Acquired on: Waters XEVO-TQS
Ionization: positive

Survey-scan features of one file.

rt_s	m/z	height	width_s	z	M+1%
146	165.554	6.3e7	76	-	-
146	168.051	6.0e7	85	-	-
146	167.923	5.9e7	76	-	-
146	167.795	5.8e7	79	-	-
146	167.859	5.6e7	76	-	-
146	167.987	5.5e7	85	-	-
146	205.055	5.4e7	79	-	-
146	167.603	5.4e7	73	-	-
146	182.071	5.4e7	89	-	-
146	167.667	5.4e7	79	-	-
146	205.183	5.3e7	82	-	-
146	168.115	5.3e7	85	-	-
146	181.943	5.3e7	85	-	-
146	168.179	5.3e7	76	-	-
146	167.731	5.1e7	79	-	-
146	182.199	5.1e7	95	-	-
146	181.751	4.9e7	85	-	-
146	165.490	4.7e7	66	-	-
146	167.539	4.3e7	76	-	-
146	164.337	4.3e7	82	-	-
146	204.671	4.2e7	76	-	-
146	181.623	4.1e7	89	-	-
146	168.243	4.0e7	82	-	-
146	183.992	3.9e7	136	-	-
146	206.975	3.6e7	92	-	-
146	181.559	3.3e7	95	-	-
146	184.248	3.3e7	136	-	-
146	206.847	3.1e7	82	-	-
146	166.770	2.9e7	92	-	-
146	166.898	2.9e7	101	-	-
146	167.026	2.9e7	95	-	-
146	204.543	2.9e7	85	-	-
146	167.090	2.8e7	95	-	-
146	166.962	2.8e7	101	-	-
146	182.968	2.7e7	136	-	-
146	209.024	2.7e7	82	-	-
146	182.840	2.7e7	133	-	-
146	167.154	2.7e7	104	-	-
146	208.896	2.7e7	95	-	-
146	181.495	2.6e7	85	-	-
146	168.307	2.6e7	79	-	-
146	223.237	2.6e7	66	-	-
146	208.960	2.6e7	98	-	-
146	166.706	2.6e7	95	-	-
146	155.118	2.6e7	114	-	-
146	206.655	2.5e7	85	-	-
146	183.160	2.5e7	133	-	-
146	321.888	2.5e7	108	-	-
146	208.832	2.5e7	95	-	-
146	209.088	2.5e7	82	-	-
146	223.108	2.5e7	60	-	-
146	182.776	2.5e7	133	-	-
146	222.916	2.4e7	89	-	-
146	166.642	2.4e7	98	-	-
146	167.474	2.4e7	76	-	-
146	182.648	2.3e7	127	-	-
146	166.578	2.3e7	95	-	-
146	183.544	2.2e7	127	-	-
146	145.003	2.2e7	114	-	-
146	183.224	2.2e7	133	-	-
146	167.218	2.1e7	98	-	-
146	184.952	2.1e7	130	-	-
146	144.939	2.0e7	123	-	-
146	154.606	2.0e7	120	-	-
146	165.042	1.9e7	108	-	-
146	208.704	1.8e7	98	-	-
146	208.640	1.8e7	89	-	-
146	166.386	1.8e7	85	-	-
146	204.479	1.8e7	79	-	-
146	206.527	1.8e7	95	-	-
146	163.057	1.7e7	101	-	-
146	162.865	1.7e7	101	-	-
146	225.029	1.7e7	85	-	-
146	222.596	1.7e7	104	-	-
146	224.837	1.6e7	101	-	-
146	164.658	1.5e7	104	-	-
146	349.927	1.5e7	47	-	-
146	345.894	1.5e7	60	-	-
146	349.671	1.5e7	47	-	-
146	350.824	1.5e7	41	-	-
146	211.137	1.5e7	114	-	-
146	162.801	1.5e7	114	-	-
146	182.520	1.5e7	130	-	-
146	347.751	1.5e7	47	-	-
146	208.576	1.4e7	85	-	-
146	350.695	1.4e7	47	-	-
146	226.886	1.4e7	82	-	-
146	211.201	1.4e7	70	-	-
146	347.687	1.4e7	54	-	-
146	350.760	1.4e7	32	-	-
146	226.758	1.3e7	79	-	-
146	349.735	1.3e7	44	-	-
146	166.450	1.3e7	82	-	-
146	164.593	1.3e7	79	-	-
146	210.689	1.3e7	114	-	-
146	226.822	1.3e7	89	-	-
146	164.529	1.3e7	54	-	-
146	346.086	1.2e7	73	-	-
146	146.987	1.2e7	66	-	-
146	349.543	1.2e7	32	-	-
146	349.607	1.2e7	35	-	-
146	345.510	1.2e7	28	-	-
146	311.966	1.2e7	146	-	-
146	349.479	1.2e7	32	-	-
146	226.630	1.1e7	38	-	-
146	226.181	1.1e7	111	-	-
146	346.150	1.1e7	35	-	-
146	119.778	1.1e7	41	-	-
146	187.129	1.1e7	35	-	-
146	350.055	1.1e7	44	-	-
146	347.495	1.0e7	25	-	-
146	281.109	1.0e7	108	-	-
146	206.015	9.5e6	28	-	-
146	120.226	9.3e6	38	-	-
146	350.183	8.9e6	16	-	-
146	224.517	8.7e6	28	-	-
146	257.999	8.5e6	38	-	-
149	163.889	1.3e8	85	-	-
149	163.633	1.2e8	79	-	-
149	163.569	1.1e8	76	-	-
149	166.002	8.3e7	85	-	-
149	166.130	7.8e7	89	-	-
149	165.618	7.0e7	79	-	-
149	182.135	5.3e7	85	-	-
149	181.815	5.2e7	89	-	-
149	166.258	5.2e7	89	-	-
149	181.879	5.2e7	101	-	-
149	204.991	5.1e7	95	-	-
149	182.007	5.1e7	104	-	-
149	204.735	4.6e7	79	-	-
149	181.687	4.6e7	92	-	-
149	183.928	4.2e7	130	-	-
149	184.056	4.0e7	133	-	-
149	184.120	4.0e7	136	-	-
149	183.864	4.0e7	133	-	-
149	182.263	4.0e7	70	-	-
149	183.800	3.9e7	123	-	-
149	184.184	3.7e7	133	-	-
149	166.322	3.5e7	76	-	-
149	206.783	2.8e7	82	-	-
149	166.834	2.8e7	104	-	-
149	207.232	2.6e7	85	-	-
149	222.980	2.6e7	82	-	-
149	154.926	2.6e7	120	-	-
149	154.798	2.4e7	120	-	-
149	321.760	2.4e7	111	-	-
149	321.952	2.4e7	111	-	-
149	322.016	2.4e7	108	-	-
149	186.041	2.4e7	76	-	-
149	185.849	2.3e7	89	-	-
149	321.696	2.3e7	104	-	-
149	154.734	2.3e7	114	-	-
149	155.054	2.2e7	120	-	-
149	185.977	2.2e7	92	-	-
149	185.016	2.2e7	133	-	-
149	322.080	2.1e7	114	-	-
149	144.811	2.1e7	120	-	-
149	164.401	2.1e7	82	-	-
149	154.670	2.1e7	127	-	-
149	154.862	2.1e7	133	-	-
149	321.568	2.1e7	101	-	-
149	185.913	2.1e7	85	-	-
149	155.182	2.1e7	114	-	-
149	321.632	2.1e7	114	-	-
149	184.760	2.1e7	130	-	-
149	186.169	2.1e7	98	-	-
149	185.785	2.0e7	98	-	-
149	206.591	2.0e7	82	-	-
149	164.786	2.0e7	108	-	-
149	185.080	2.0e7	133	-	-
149	207.744	1.9e7	98	-	-
149	164.722	1.9e7	89	-	-
149	186.233	1.9e7	79	-	-
149	166.514	1.8e7	98	-	-
149	164.850	1.8e7	111	-	-
149	185.657	1.8e7	98	-	-
149	323.809	1.7e7	114	-	-
149	185.593	1.7e7	79	-	-
149	162.993	1.6e7	101	-	-
149	165.170	1.6e7	123	-	-
149	154.542	1.6e7	101	-	-
149	347.879	1.6e7	44	-	-
149	345.766	1.6e7	63	-	-
149	321.504	1.6e7	114	-	-
149	183.480	1.6e7	120	-	-
149	322.208	1.5e7	123	-	-
149	162.737	1.5e7	114	-	-
149	227.014	1.5e7	104	-	-
149	323.873	1.5e7	114	-	-
149	350.888	1.5e7	44	-	-
149	323.681	1.5e7	117	-	-
149	345.958	1.5e7	101	-	-
149	347.815	1.5e7	41	-	-
149	163.185	1.4e7	111	-	-
149	210.945	1.4e7	117	-	-
149	349.799	1.4e7	41	-	-
149	324.129	1.4e7	120	-	-
149	349.863	1.4e7	41	-	-
149	167.282	1.4e7	108	-	-
149	345.702	1.4e7	73	-	-
149	345.830	1.4e7	92	-	-
149	162.673	1.4e7	101	-	-
149	347.623	1.4e7	44	-	-
149	323.553	1.4e7	114	-	-
149	350.952	1.4e7	41	-	-
149	347.943	1.4e7	63	-	-
149	182.391	1.3e7	136	-	-
149	349.991	1.3e7	38	-	-
149	120.034	1.3e7	73	-	-
149	350.631	1.3e7	47	-	-
149	146.859	1.3e7	89	-	-
149	252.045	1.3e7	111	-	-
149	208.512	1.3e7	44	-	-
149	345.574	1.2e7	54	-	-
149	120.098	1.2e7	66	-	-
149	224.645	1.2e7	92	-	-
149	325.729	1.2e7	101	-	-
149	311.902	1.2e7	139	-	-
149	252.173	1.2e7	92	-	-
149	351.016	1.2e7	44	-	-
149	325.601	1.2e7	22	-	-
149	348.135	1.2e7	25	-	-
149	119.906	1.1e7	54	-	-
149	251.917	1.1e7	101	-	-
149	146.795	1.1e7	92	-	-
149	182.456	1.1e7	142	-	-
149	228.102	1.1e7	85	-	-
149	324.193	1.1e7	92	-	-
149	350.119	1.1e7	28	-	-
149	146.731	1.1e7	95	-	-
149	252.237	1.1e7	54	-	-
149	147.051	1.1e7	98	-	-
149	187.065	1.1e7	44	-	-
149	351.144	1.1e7	28	-	-
149	169.011	1.0e7	35	-	-
149	251.789	1.0e7	76	-	-
149	251.981	1.0e7	123	-	-
149	167.410	1.0e7	51	-	-
149	350.567	1.0e7	25	-	-
149	209.984	1.0e7	79	-	-
149	223.365	9.9e6	28	-	-
149	228.166	9.0e6	60	-	-
149	251.597	9.0e6	16	-	-
149	81.363	8.8e6	13	-	-
149	257.743	8.1e6	32	-	-
152	183.608	3.2e7	130	-	-
152	154.990	2.3e7	117	-	-
152	321.824	2.2e7	114	-	-
152	184.888	2.1e7	133	-	-
152	144.747	2.1e7	117	-	-
152	164.978	1.9e7	98	-	-
152	185.721	1.9e7	85	-	-
152	207.808	1.9e7	98	-	-
152	164.914	1.8e7	108	-	-
152	121.890	1.6e7	120	-	-
152	225.221	1.6e7	89	-	-
152	162.929	1.6e7	92	-	-
152	165.234	1.5e7	111	-	-
152	348.007	1.5e7	54	-	-
152	184.568	1.5e7	117	-	-
152	348.071	1.4e7	28	-	-
152	119.970	1.4e7	92	-	-
152	210.753	1.4e7	123	-	-
152	121.826	1.3e7	123	-	-
152	351.080	1.3e7	28	-	-
152	210.817	1.3e7	120	-	-
152	227.910	1.2e7	79	-	-
152	312.158	1.2e7	136	-	-
152	210.625	1.2e7	38	-	-
152	252.109	1.2e7	98	-	-
152	122.275	1.2e7	114	-	-
152	226.694	1.1e7	73	-	-
152	227.846	1.1e7	57	-	-
152	225.285	1.1e7	44	-	-
152	187.001	1.0e7	41	-	-
152	167.346	9.8e6	38	-	-
152	352.872	9.7e6	25	-	-
152	119.714	9.6e6	32	-	-
152	104.860	9.1e6	22	-	-
152	228.230	8.9e6	44	-	-
155	204.607	3.5e7	92	-	-
155	206.911	3.2e7	98	-	-
155	183.672	3.2e7	133	-	-
155	186.105	2.2e7	89	-	-
155	209.216	2.0e7	79	-	-
155	322.144	2.0e7	114	-	-
155	184.696	1.9e7	133	-	-
155	208.000	1.9e7	101	-	-
155	145.195	1.8e7	117	-	-
155	144.683	1.8e7	114	-	-
155	323.745	1.7e7	117	-	-
155	144.619	1.5e7	127	-	-
155	209.280	1.5e7	89	-	-
155	211.073	1.5e7	108	-	-
155	224.709	1.4e7	95	-	-
155	227.078	1.4e7	95	-	-
155	185.272	1.3e7	133	-	-
155	345.638	1.3e7	47	-	-
155	210.112	1.3e7	79	-	-
155	280.917	1.2e7	101	-	-
155	199.997	1.1e7	146	-	-
155	155.310	1.1e7	127	-	-
155	228.038	1.1e7	76	-	-
155	251.661	1.0e7	41	-	-
155	209.792	1.0e7	82	-	-
155	347.431	9.8e6	28	-	-
155	186.809	9.3e6	35	-	-
158	183.736	3.4e7	142	-	-
158	184.824	2.3e7	127	-	-
158	184.312	1.9e7	136	-	-
158	207.872	1.9e7	101	-	-
158	121.954	1.7e7	117	-	-
158	211.009	1.6e7	111	-	-
158	210.881	1.5e7	123	-	-
158	324.001	1.5e7	120	-	-
158	325.665	1.4e7	104	-	-
158	324.065	1.3e7	120	-	-
158	323.617	1.3e7	123	-	-
158	325.793	1.2e7	123	-	-
158	184.504	1.2e7	73	-	-
158	347.559	1.2e7	35	-	-
158	326.049	1.1e7	117	-	-
158	326.113	1.1e7	98	-	-
158	311.774	1.1e7	89	-	-
158	210.048	1.0e7	111	-	-
158	326.177	9.9e6	79	-	-
161	182.712	2.7e7	133	-	-
161	183.096	2.5e7	136	-	-
161	182.327	2.4e7	101	-	-
161	208.128	2.0e7	98	-	-
161	168.371	1.3e7	47	-	-
161	181.431	1.2e7	152	-	-
161	81.555	1.2e7	82	-	-
161	251.725	1.2e7	70	-	-
161	81.491	1.1e7	41	-	-
161	225.797	1.1e7	101	-	-
161	280.597	1.0e7	32	-	-
161	227.974	9.7e6	101	-	-
165	145.067	1.9e7	120	-	-
165	165.106	1.9e7	101	-	-
165	180.471	1.2e7	139	-	-
165	209.856	1.0e7	73	-	-
165	168.819	9.7e6	35	-	-
165	199.805	9.3e6	38	-	-
165	169.075	9.2e6	51	-	-
168	208.192	1.8e7	117	-	-
168	207.680	1.7e7	108	-	-
168	200.573	1.5e7	139	-	-
168	208.256	1.5e7	104	-	-
168	201.662	1.2e7	95	-	-
168	311.710	9.8e6	25	-	-
168	186.873	9.0e6	32	-	-
171	200.958	2.4e7	139	-	-
171	208.064	1.8e7	117	-	-
171	323.937	1.5e7	117	-	-
171	123.747	1.1e7	73	-	-
171	200.189	1.1e7	146	-	-
171	209.920	1.1e7	85	-	-
171	162.545	1.0e7	22	-	-
174	183.032	2.4e7	139	-	-
174	124.067	1.6e7	104	-	-
174	141.674	1.5e7	133	-	-
174	124.131	1.5e7	111	-	-
174	200.061	1.1e7	142	-	-
174	325.601	1.0e7	57	-	-
174	203.006	9.3e6	73	-	-
174	204.159	9.1e6	38	-	-
174	204.095	9.1e6	70	-	-
174	146.667	8.3e6	38	-	-
177	123.875	1.3e7	82	-	-
177	225.925	1.3e7	130	-	-
177	123.811	1.2e7	92	-	-
177	225.989	1.2e7	120	-	-
177	226.245	1.2e7	63	-	-
177	280.789	1.2e7	111	-	-
177	159.664	1.1e7	85	-	-
177	198.461	9.6e6	25	-	-
180	81.619	1.2e7	79	-	-
180	160.112	1.2e7	133	-	-
180	226.117	1.2e7	123	-	-
180	144.491	8.7e6	22	-	-
184	200.894	2.3e7	136	-	-
184	155.246	1.6e7	127	-	-
184	145.259	1.4e7	133	-	-
184	159.920	1.3e7	139	-	-
184	81.363	1.1e7	51	-	-
184	147.115	1.0e7	85	-	-
184	81.747	9.7e6	60	-	-
187	201.086	2.4e7	139	-	-
187	124.195	1.2e7	92	-	-
187	160.176	1.1e7	98	-	-
187	123.683	1.0e7	28	-	-
187	281.173	9.9e6	44	-	-
187	201.342	9.5e6	101	-	-
187	201.598	9.3e6	38	-	-
187	332.899	7.9e6	13	-	-
190	198.589	3.2e7	142	-	-
190	198.525	2.4e7	142	-	-
190	200.637	1.8e7	136	-	-
190	202.174	1.3e7	130	-	-
